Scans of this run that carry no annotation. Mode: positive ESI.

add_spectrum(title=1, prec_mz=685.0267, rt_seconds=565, ions={
    685.0184: 1.00,
    683.5055: 0.60,
    173.1534: 0.48,
    682.8383: 0.38,
    682.1792: 0.35,
    683.1736: 0.30,
    115.1114: 0.27,
    117.0889: 0.26,
    681.8495: 0.23,
    681.5120: 0.21
})

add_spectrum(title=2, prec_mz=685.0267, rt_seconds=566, ions={
    685.0169: 1.00,
    683.5052: 0.43,
    682.8383: 0.40,
    173.1524: 0.39,
    683.1689: 0.36,
    298.7384: 0.26,
    231.1942: 0.25,
    269.7173: 0.24,
    681.5131: 0.21,
    117.0894: 0.16
})

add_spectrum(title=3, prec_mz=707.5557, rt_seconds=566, ions={
    365.1357: 1.00,
    704.4962: 0.72,
    704.9918: 0.56,
    703.9980: 0.38,
    705.4891: 0.32,
    366.1366: 0.29,
    173.1513: 0.24,
    283.2593: 0.22,
    115.1140: 0.15,
    227.1982: 0.14
})

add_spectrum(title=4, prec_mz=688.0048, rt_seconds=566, ions={
    685.0177: 1.00,
    173.1521: 0.77,
    685.5147: 0.65,
    686.0150: 0.48,
    687.9982: 0.46,
    115.1102: 0.37,
    231.1946: 0.34,
    327.7580: 0.27,
    175.1340: 0.26,
    117.0900: 0.23
})

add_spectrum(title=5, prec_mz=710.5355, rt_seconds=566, ions={
    707.5444: 1.00,
    708.0484: 0.88,
    708.5507: 0.60,
    365.1387: 0.29,
    115.1096: 0.11,
    173.1535: 0.08,
    707.0443: 0.08,
    227.1994: 0.07,
    117.0901: 0.07,
    708.4827: 0.07
})

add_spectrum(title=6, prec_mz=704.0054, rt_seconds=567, ions={
    365.1372: 1.00,
    699.9916: 0.74,
    702.1877: 0.33,
    227.1974: 0.32,
    700.8586: 0.29,
    366.1367: 0.26,
    700.9879: 0.25,
    173.1536: 0.24,
    700.4890: 0.24,
    117.0905: 0.23
})

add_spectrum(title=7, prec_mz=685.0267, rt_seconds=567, ions={
    173.1522: 1.00,
    231.1943: 0.55,
    682.8349: 0.50,
    115.1098: 0.42,
    269.7174: 0.37,
    683.5058: 0.36,
    298.7372: 0.35,
    683.1711: 0.32,
    233.1741: 0.31,
    681.5200: 0.25
})

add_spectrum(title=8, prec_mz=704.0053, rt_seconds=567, ions={
    365.1336: 1.00,
    700.5010: 0.63,
    699.9883: 0.58,
    173.1526: 0.56,
    700.9826: 0.30,
    117.0922: 0.25,
    280.1757: 0.23,
    701.5404: 0.23,
    696.4844: 0.19,
    694.8536: 0.17
})

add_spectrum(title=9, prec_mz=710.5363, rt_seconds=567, ions={
    707.5447: 1.00,
    708.0483: 0.96,
    708.5500: 0.47,
    365.1334: 0.12,
    706.9750: 0.11,
    707.4836: 0.10,
    173.1514: 0.08,
    366.1366: 0.08,
    707.9675: 0.08,
    706.4743: 0.07
})

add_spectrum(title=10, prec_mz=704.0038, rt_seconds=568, ions={
    703.9969: 1.00,
    699.9906: 0.39,
    700.4923: 0.35,
    365.1334: 0.32,
    117.0899: 0.28,
    173.1526: 0.21,
    700.9976: 0.21,
    115.1101: 0.20,
    701.5020: 0.10,
    701.5371: 0.10
})

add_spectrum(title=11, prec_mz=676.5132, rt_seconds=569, ions={
    173.1528: 1.00,
    365.1336: 0.91,
    233.1722: 0.60,
    231.1963: 0.48,
    337.1014: 0.46,
    115.1116: 0.38,
    175.1328: 0.32,
    117.0891: 0.29,
    676.5077: 0.29,
    673.9769: 0.27
})

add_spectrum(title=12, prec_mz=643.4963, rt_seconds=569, ions={
    640.9439: 1.00,
    327.7688: 0.89,
    641.1121: 0.64,
    437.3348: 0.62,
    290.2305: 0.58,
    640.1258: 0.58,
    231.1941: 0.53,
    241.1880: 0.53,
    301.2151: 0.53,
    443.8408: 0.53
})

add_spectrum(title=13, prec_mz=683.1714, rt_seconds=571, ions={
    173.1525: 1.00,
    233.1738: 0.52,
    115.1116: 0.47,
    231.1939: 0.43,
    298.7395: 0.42,
    269.7175: 0.39,
    327.7608: 0.34,
    117.0898: 0.32,
    683.1711: 0.30,
    681.5166: 0.29
})

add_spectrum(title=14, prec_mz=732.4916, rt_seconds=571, ions={
    698.9863: 1.00,
    698.4861: 0.99,
    730.5170: 0.25,
    699.4858: 0.21,
    729.3101: 0.16,
    255.2347: 0.15,
    107.9672: 0.14,
    729.5103: 0.14,
    387.0360: 0.14,
    243.1680: 0.12
})

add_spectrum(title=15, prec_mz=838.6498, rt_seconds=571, ions={
    698.4913: 1.00,
    836.9526: 0.56,
    173.1500: 0.49,
    698.9816: 0.49,
    836.2961: 0.49,
    117.0909: 0.42,
    699.9874: 0.37,
    113.0588: 0.34,
    834.7070: 0.34,
    836.6097: 0.34
})

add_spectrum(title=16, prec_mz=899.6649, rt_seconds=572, ions={
    897.1813: 1.00,
    899.6610: 0.75,
    896.6732: 0.74,
    897.6700: 0.73,
    173.1530: 0.30,
    174.1591: 0.25,
    231.1917: 0.21,
    117.0894: 0.18,
    698.9919: 0.18,
    115.1091: 0.14
})

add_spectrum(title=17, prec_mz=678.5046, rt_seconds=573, ions={
    365.1335: 1.00,
    678.5034: 0.94,
    173.1522: 0.55,
    337.1022: 0.46,
    233.1759: 0.36,
    115.1100: 0.32,
    175.1334: 0.31,
    291.2173: 0.25,
    676.5077: 0.25,
    366.1397: 0.21
})

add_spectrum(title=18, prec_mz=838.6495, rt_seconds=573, ions={
    698.9820: 1.00,
    836.5723: 0.84,
    173.1560: 0.69,
    836.9509: 0.63,
    115.1089: 0.60,
    117.0900: 0.59,
    233.1720: 0.54,
    836.6124: 0.54,
    836.2984: 0.53,
    699.4807: 0.47
})

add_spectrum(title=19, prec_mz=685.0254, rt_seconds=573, ions={
    685.0156: 1.00,
    173.1527: 0.57,
    298.7384: 0.27,
    231.1937: 0.26,
    683.1710: 0.26,
    683.4980: 0.20,
    115.1101: 0.20,
    682.1810: 0.16,
    289.2350: 0.15,
    175.1312: 0.15
})

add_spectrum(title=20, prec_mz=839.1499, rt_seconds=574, ions={
    117.0905: 1.00,
    173.1528: 0.92,
    115.1106: 0.71,
    837.6324: 0.66,
    174.1567: 0.64,
    836.3033: 0.61,
    231.1994: 0.60,
    698.4948: 0.56,
    835.9300: 0.46,
    337.1022: 0.39
})

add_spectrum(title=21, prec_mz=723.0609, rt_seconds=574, ions={
    721.5601: 1.00,
    173.1566: 0.63,
    720.4449: 0.59,
    721.3330: 0.56,
    720.5740: 0.51,
    721.4801: 0.48,
    699.9620: 0.44,
    720.6172: 0.42,
    158.1064: 0.41,
    233.1700: 0.41
})

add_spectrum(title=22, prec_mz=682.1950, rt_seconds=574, ions={
    365.1341: 1.00,
    173.1523: 0.93,
    115.1100: 0.84,
    117.0905: 0.65,
    298.7374: 0.54,
    231.1926: 0.53,
    233.1724: 0.51,
    682.1860: 0.50,
    337.1017: 0.49,
    679.0119: 0.44
})

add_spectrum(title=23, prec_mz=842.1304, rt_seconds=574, ions={
    839.1372: 1.00,
    839.6356: 0.83,
    838.6300: 0.69,
    117.0899: 0.22,
    840.1425: 0.20,
    175.1288: 0.15,
    173.1517: 0.14,
    233.1724: 0.13,
    545.3713: 0.09,
    840.5953: 0.09
})

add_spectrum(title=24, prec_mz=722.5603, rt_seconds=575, ions={
    173.1536: 1.00,
    233.1743: 0.78,
    720.5287: 0.64,
    298.7352: 0.55,
    231.1928: 0.52,
    685.4832: 0.51,
    117.0923: 0.46,
    677.4697: 0.46,
    720.2138: 0.46,
    719.4807: 0.45
})

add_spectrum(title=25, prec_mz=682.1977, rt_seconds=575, ions={
    365.1334: 1.00,
    173.1517: 0.99,
    117.0902: 0.49,
    337.1026: 0.42,
    675.5089: 0.41,
    327.7597: 0.38,
    115.1110: 0.35,
    366.1369: 0.35,
    175.1298: 0.33,
    233.1747: 0.28
})

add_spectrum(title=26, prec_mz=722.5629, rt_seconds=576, ions={
    714.0338: 1.00,
    173.1517: 0.93,
    117.0897: 0.79,
    233.1741: 0.60,
    115.1096: 0.55,
    231.1946: 0.54,
    298.7384: 0.47,
    115.0695: 0.43,
    719.8717: 0.41,
    720.7825: 0.40
})

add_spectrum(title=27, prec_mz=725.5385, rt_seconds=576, ions={
    723.0521: 1.00,
    722.5516: 0.84,
    725.5303: 0.75,
    723.5508: 0.42,
    173.1526: 0.12,
    714.0400: 0.12,
    117.0890: 0.09,
    327.7534: 0.08,
    289.2303: 0.07,
    311.2219: 0.07
})

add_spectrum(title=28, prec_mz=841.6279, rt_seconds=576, ions={
    839.1355: 1.00,
    838.6343: 0.83,
    839.6353: 0.59,
    117.0895: 0.22,
    173.1532: 0.18,
    115.1081: 0.16,
    231.1933: 0.09,
    175.1272: 0.09,
    233.1740: 0.08,
    831.1295: 0.06
})

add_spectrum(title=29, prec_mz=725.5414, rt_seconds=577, ions={
    722.5500: 1.00,
    723.0525: 0.89,
    723.5518: 0.47,
    173.1512: 0.11,
    119.0836: 0.07,
    714.5381: 0.06,
    117.0897: 0.06,
    115.1104: 0.06,
    714.0349: 0.06,
    175.1305: 0.05
})

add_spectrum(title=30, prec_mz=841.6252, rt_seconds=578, ions={
    839.1350: 1.00,
    839.6365: 0.66,
    838.6305: 0.59,
    173.1518: 0.17,
    117.0891: 0.17,
    115.1092: 0.14,
    231.1956: 0.11,
    233.1722: 0.07,
    116.1142: 0.05,
    175.1313: 0.04
})

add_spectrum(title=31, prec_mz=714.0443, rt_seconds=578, ions={
    714.0386: 1.00,
    175.1331: 0.32,
    299.2333: 0.27,
    173.1534: 0.25,
    115.1123: 0.24,
    269.7167: 0.24,
    710.5256: 0.19,
    386.3094: 0.19,
    233.1740: 0.16,
    356.7770: 0.16
})

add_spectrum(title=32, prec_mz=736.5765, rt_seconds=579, ions={
    736.5660: 1.00,
    734.5157: 0.21,
    733.5093: 0.19,
    733.0125: 0.15,
    734.0167: 0.14,
    735.0247: 0.12,
    233.1737: 0.11,
    283.2666: 0.09,
    231.1929: 0.09,
    532.4159: 0.08
})

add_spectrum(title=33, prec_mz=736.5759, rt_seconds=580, ions={
    736.5665: 1.00,
    733.0129: 0.16,
    733.5165: 0.16,
    734.0261: 0.16,
    734.5272: 0.13,
    173.1515: 0.12,
    115.1104: 0.07,
    734.1760: 0.06,
    735.0385: 0.06,
    733.7913: 0.06
})

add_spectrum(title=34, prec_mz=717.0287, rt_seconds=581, ions={
    714.5406: 1.00,
    714.0400: 0.76,
    173.1524: 0.64,
    715.0415: 0.44,
    231.1954: 0.27,
    117.0900: 0.18,
    289.2361: 0.15,
    233.1722: 0.14,
    175.1313: 0.12,
    269.7189: 0.11
})

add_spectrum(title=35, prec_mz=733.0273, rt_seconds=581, ions={
    729.5050: 1.00,
    173.1501: 0.75,
    730.5289: 0.65,
    729.0136: 0.64,
    728.5085: 0.49,
    730.0169: 0.41,
    115.0749: 0.31,
    174.1535: 0.29,
    728.5471: 0.29,
    729.7856: 0.26
})

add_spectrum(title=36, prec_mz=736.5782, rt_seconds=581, ions={
    733.5161: 1.00,
    734.0200: 0.79,
    733.0121: 0.76,
    173.1530: 0.61,
    115.1129: 0.55,
    734.5164: 0.54,
    117.0889: 0.48,
    735.0145: 0.33,
    728.5573: 0.25,
    175.1315: 0.24
})

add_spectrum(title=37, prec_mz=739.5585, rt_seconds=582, ions={
    737.0707: 1.00,
    736.5663: 0.77,
    737.5682: 0.38,
    735.9928: 0.09,
    173.1508: 0.08,
    736.4921: 0.08,
    737.0020: 0.06,
    735.4902: 0.06,
    115.1107: 0.04,
    736.9409: 0.04
})

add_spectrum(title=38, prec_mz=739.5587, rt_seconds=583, ions={
    737.0697: 1.00,
    736.5657: 0.82,
    737.5723: 0.38,
    173.1523: 0.12,
    735.9909: 0.09,
    737.5153: 0.07,
    736.4929: 0.05,
    117.0886: 0.04,
    269.2556: 0.04,
    728.0667: 0.04
})

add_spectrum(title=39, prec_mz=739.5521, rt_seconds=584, ions={
    737.0675: 1.00,
    736.5666: 0.95,
    737.5696: 0.52,
    739.5447: 0.42,
    736.4882: 0.14,
    735.9955: 0.10,
    728.5508: 0.07,
    735.4948: 0.07,
    115.1097: 0.06,
    173.1519: 0.06
})

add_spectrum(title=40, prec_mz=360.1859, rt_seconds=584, ions={
    163.0742: 1.00,
    105.0315: 0.39,
    164.0786: 0.13,
    106.0356: 0.10,
    133.0845: 0.06,
    149.0600: 0.06,
    277.9194: 0.06,
    165.0840: 0.05,
    195.1225: 0.05,
    301.0731: 0.05
})

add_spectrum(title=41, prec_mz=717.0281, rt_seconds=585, ions={
    714.0403: 1.00,
    714.5428: 0.91,
    173.1521: 0.61,
    715.0421: 0.43,
    231.1946: 0.34,
    717.0207: 0.32,
    115.1105: 0.28,
    233.1736: 0.20,
    269.7190: 0.18,
    327.7594: 0.17
})

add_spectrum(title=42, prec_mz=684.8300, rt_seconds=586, ions={
    682.8329: 1.00,
    683.1698: 0.73,
    682.5234: 0.45,
    681.5153: 0.42,
    117.0886: 0.40,
    681.8558: 0.40,
    173.1533: 0.33,
    676.1768: 0.33,
    115.1125: 0.33,
    681.1843: 0.25
})

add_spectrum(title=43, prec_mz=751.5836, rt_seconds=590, ions={
    751.5725: 1.00,
    133.0859: 0.15,
    173.1490: 0.15,
    749.5535: 0.12,
    242.9231: 0.10,
    425.3357: 0.10,
    159.1333: 0.10,
    748.0765: 0.10,
    104.0765: 0.10,
    117.0897: 0.10
})

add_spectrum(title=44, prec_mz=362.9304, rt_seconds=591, ions={
    158.9616: 1.00,
    226.9484: 0.74,
    163.0768: 0.70,
    164.0768: 0.68,
    361.2435: 0.42,
    105.0309: 0.40,
    210.1539: 0.40,
    254.8727: 0.40,
    244.1160: 0.34,
    107.9661: 0.32
})

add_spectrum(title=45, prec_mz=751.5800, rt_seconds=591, ions={
    751.5707: 1.00,
    173.1548: 0.16,
    749.5429: 0.14,
    233.1777: 0.09,
    309.2735: 0.08,
    115.1125: 0.08,
    749.8866: 0.07,
    329.9067: 0.07,
    365.1310: 0.06,
    137.1055: 0.06
})

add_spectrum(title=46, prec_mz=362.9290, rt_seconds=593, ions={
    163.0762: 1.00,
    226.9537: 0.76,
    164.0783: 0.53,
    158.9625: 0.33,
    105.0344: 0.30,
    294.9421: 0.24,
    285.0680: 0.23,
    336.8801: 0.23,
    107.9700: 0.21,
    159.0280: 0.19
})

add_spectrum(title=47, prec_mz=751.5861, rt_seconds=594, ions={
    173.1521: 1.00,
    226.9552: 0.80,
    117.0908: 0.78,
    115.1105: 0.64,
    365.1328: 0.63,
    549.3582: 0.51,
    231.1945: 0.46,
    204.1590: 0.42,
    133.0800: 0.41,
    274.1606: 0.41
})

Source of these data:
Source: Homo sapiens
Mass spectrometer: maXis
This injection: material: skin swab
Title: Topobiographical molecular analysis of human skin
